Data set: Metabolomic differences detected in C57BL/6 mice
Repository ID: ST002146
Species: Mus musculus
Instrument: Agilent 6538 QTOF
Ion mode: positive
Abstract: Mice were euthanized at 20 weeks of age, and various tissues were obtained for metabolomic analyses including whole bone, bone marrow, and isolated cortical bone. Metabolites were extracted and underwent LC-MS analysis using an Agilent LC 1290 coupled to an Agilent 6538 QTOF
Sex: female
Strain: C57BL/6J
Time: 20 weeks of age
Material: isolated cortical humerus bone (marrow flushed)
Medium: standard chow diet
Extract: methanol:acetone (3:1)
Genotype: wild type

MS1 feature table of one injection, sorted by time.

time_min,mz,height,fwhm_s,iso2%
1.64,148.979,1.3e3,11,-
1.66,110.093,4.3e3,45,-
1.66,305.148,4.0e3,27,-
1.66,309.985,3.5e3,23,-
1.66,233.072,3.2e3,15,-
1.66,291.050,3.0e3,35,-
1.66,808.572,2.7e3,8,-
1.66,766.521,2.7e3,12,-
1.66,200.231,1.7e3,10,-
1.66,961.422,1.6e3,10,-
1.68,893.433,6.2e3,11,-
1.68,220.106,2.4e3,15,-
1.68,492.997,2.3e3,27,-
1.71,152.102,7.2e3,20,-
1.71,425.009,6.4e3,31,-
1.71,167.026,2.1e3,16,-
1.71,377.970,1.9e3,16,-
1.71,743.444,1.6e3,8,-
1.73,704.501,2.9e3,15,-
1.73,505.172,2.5e3,23,-
1.73,198.125,1.5e3,16,-
1.73,792.562,1.3e3,15,-
1.75,226.100,5.2e3,31,-
1.75,903.517,4.3e3,26,-
1.75,472.361,2.0e3,10,-
1.75,505.297,1.8e3,19,-
1.78,182.113,5.2e3,35,-
1.78,458.287,4.2e3,22,-
1.78,345.145,2.6e3,16,-
1.78,243.280,1.6e3,8,-
1.78,171.118,1.5e3,16,-
1.78,523.597,1.4e3,12,-
1.80,430.259,7.0e3,23,-
1.80,581.363,6.7e3,7,-
1.80,175.030,4.0e3,7,-
1.80,128.104,2.1e3,26,-
1.80,362.917,1.6e3,11,-
1.82,200.123,5.2e3,37,-
1.82,548.321,3.8e3,15,-
1.82,162.996,2.6e3,25,-
1.82,453.164,2.6e3,7,-
1.82,295.087,2.4e3,30,-
1.82,810.541,1.4e3,8,-
1.84,364.164,3.2e3,15,-
1.84,815.500,3.1e3,16,-
1.84,668.592,2.9e3,44,-
1.84,838.573,2.8e3,7,-
1.84,233.093,2.5e3,23,-
1.84,402.264,2.4e3,11,-
1.84,409.192,1.8e3,7,-
1.84,748.536,1.7e3,29,-
1.87,937.457,4.1e3,14,-
1.87,184.977,3.1e3,52,-
1.87,1005.447,1.7e3,7,-
1.87,436.216,1.7e3,16,-
1.89,412.237,4.0e3,11,-
1.89,333.328,1.8e3,23,-
1.89,315.020,1.5e3,12,-
1.91,277.100,6.9e3,16,-
1.91,670.599,3.8e3,42,-
1.91,347.164,1.7e3,10,-
1.91,388.153,1.4e3,8,-
1.93,240.149,8.1e3,16,-
1.93,332.972,3.4e3,22,-
1.93,560.497,3.4e3,22,-
1.93,463.049,3.3e3,20,-
1.93,947.542,3.2e3,14,-
1.93,522.586,3.1e3,10,-
1.93,377.024,2.7e3,14,-
1.93,212.972,2.4e3,20,-
1.93,307.059,1.9e3,8,-
1.93,360.357,1.9e3,30,-
1.93,466.994,1.7e3,16,-
1.93,648.618,1.6e3,12,-
1.93,406.972,1.5e3,11,-
1.93,485.030,1.4e3,26,-
1.96,329.043,6.6e3,23,-
1.96,392.999,5.9e3,15,-
1.96,371.011,4.8e3,15,-
1.96,474.283,4.5e3,14,-
1.96,175.021,4.5e3,5,-
1.96,177.107,3.5e3,23,-
1.96,502.315,3.3e3,12,-
1.96,485.267,2.8e3,11,-
1.96,298.340,2.5e3,33,-
1.96,142.979,2.4e3,11,-
1.96,330.995,2.3e3,26,-
1.96,318.908,2.1e3,12,-
1.96,254.960,1.9e3,14,-
1.96,506.987,1.5e3,11,-
1.96,569.251,1.5e3,12,-
1.98,956.640,6.4e3,16,25
1.98,832.651,6.1e3,15,-
1.98,429.163,5.9e3,34,-
1.98,576.351,5.1e3,15,-
1.98,338.983,4.0e3,30,-
1.98,830.635,3.6e3,7,-
1.98,664.946,2.0e3,12,-
1.98,338.126,1.7e3,22,-
1.98,287.142,1.7e3,20,-
1.98,450.953,1.6e3,8,-
1.98,351.024,1.5e3,20,-
2.00,834.669,5.4e3,26,-
2.00,528.966,3.8e3,20,-
2.00,482.964,3.1e3,19,-
2.00,326.373,2.9e3,25,-
2.00,871.597,2.8e3,14,-
2.00,162.992,2.4e3,19,-
2.02,264.075,4.8e3,22,-
2.02,806.635,4.2e3,20,-
2.02,460.979,3.8e3,11,-
2.02,151.117,3.0e3,10,-
2.02,859.526,2.8e3,19,-
2.02,157.136,2.4e3,25,-
2.02,200.970,2.1e3,12,-
2.02,882.600,1.9e3,22,-
2.02,311.119,1.9e3,12,-
2.02,264.986,1.8e3,14,-
2.02,602.942,1.6e3,8,-
2.02,359.104,1.4e3,12,-
2.02,915.623,1.4e3,19,-
2.02,439.003,1.3e3,18,-
2.05,332.325,6.0e3,31,-
2.05,722.551,4.6e3,14,-
2.05,344.926,4.5e3,18,-
2.05,914.503,3.7e3,8,-
2.05,723.552,3.5e3,8,-
2.05,686.926,3.2e3,16,-
2.05,431.775,2.9e3,7,-
2.05,150.993,2.4e3,23,-
2.05,843.565,2.3e3,38,-
2.05,342.334,2.2e3,23,-
2.05,883.583,1.9e3,14,-
2.05,847.867,1.6e3,10,-
2.05,276.938,1.5e3,23,-
2.05,256.294,1.3e3,7,-
2.07,312.359,3.8e3,35,-
2.07,618.939,3.6e3,14,-
2.07,377.207,2.9e3,22,-
2.07,596.954,2.9e3,15,-
2.07,340.387,2.8e3,41,-
2.07,474.934,2.6e3,16,-
2.07,798.517,2.4e3,8,-
2.07,303.135,2.0e3,16,-
2.07,822.895,2.0e3,11,-
2.07,492.997,1.7e3,7,-
2.07,359.229,1.6e3,27,-
2.07,847.676,1.6e3,10,-
2.07,981.487,1.6e3,33,-
2.07,560.983,1.5e3,11,-
2.09,319.169,6.1e3,11,-
2.09,422.939,5.7e3,18,-
2.09,558.918,5.3e3,16,-
2.09,369.425,4.6e3,37,-
2.09,198.121,4.1e3,23,-
2.09,550.954,3.8e3,15,-
2.09,460.986,3.0e3,7,-
2.09,154.038,2.8e3,7,-
2.09,507.778,2.4e3,11,-
2.09,991.569,2.2e3,18,-
2.09,346.925,2.0e3,7,-
2.09,446.283,1.8e3,16,-
2.09,342.328,1.7e3,25,-
2.12,490.930,5.4e3,16,-
2.12,270.311,4.2e3,40,-
2.12,219.987,4.1e3,31,-
2.12,243.285,4.0e3,10,-
2.12,694.888,3.1e3,15,-
2.12,428.371,2.2e3,11,-
2.12,754.915,1.9e3,11,-
2.12,616.873,1.3e3,10,-
2.14,507.284,4.5e3,12,-
2.14,304.292,4.2e3,34,-
2.14,321.123,3.9e3,18,-
2.14,228.265,3.7e3,30,-
2.14,702.850,3.2e3,25,-
2.14,308.951,2.7e3,18,-
2.14,762.876,2.3e3,11,-
2.14,213.139,2.2e3,12,-
2.14,376.937,2.1e3,22,-
2.14,300.199,1.9e3,12,-
2.14,488.867,1.7e3,10,-
2.14,1001.551,1.6e3,5,-
2.14,692.827,1.6e3,7,-
2.16,372.238,7.3e3,23,-
2.16,294.932,5.8e3,33,-
2.16,438.187,5.6e3,19,-
2.16,523.262,5.6e3,14,-
2.16,498.891,5.4e3,26,-
2.16,566.880,5.2e3,25,-
2.16,286.305,4.4e3,31,-
2.16,634.865,3.9e3,27,-
2.16,626.899,3.8e3,15,-
2.16,216.140,2.7e3,41,-
2.16,421.232,1.9e3,16,-
2.16,559.913,1.9e3,19,-
2.16,344.209,1.7e3,22,-
2.16,898.843,1.5e3,14,-
2.16,703.911,1.3e3,12,-
2.18,362.924,7.3e3,15,-
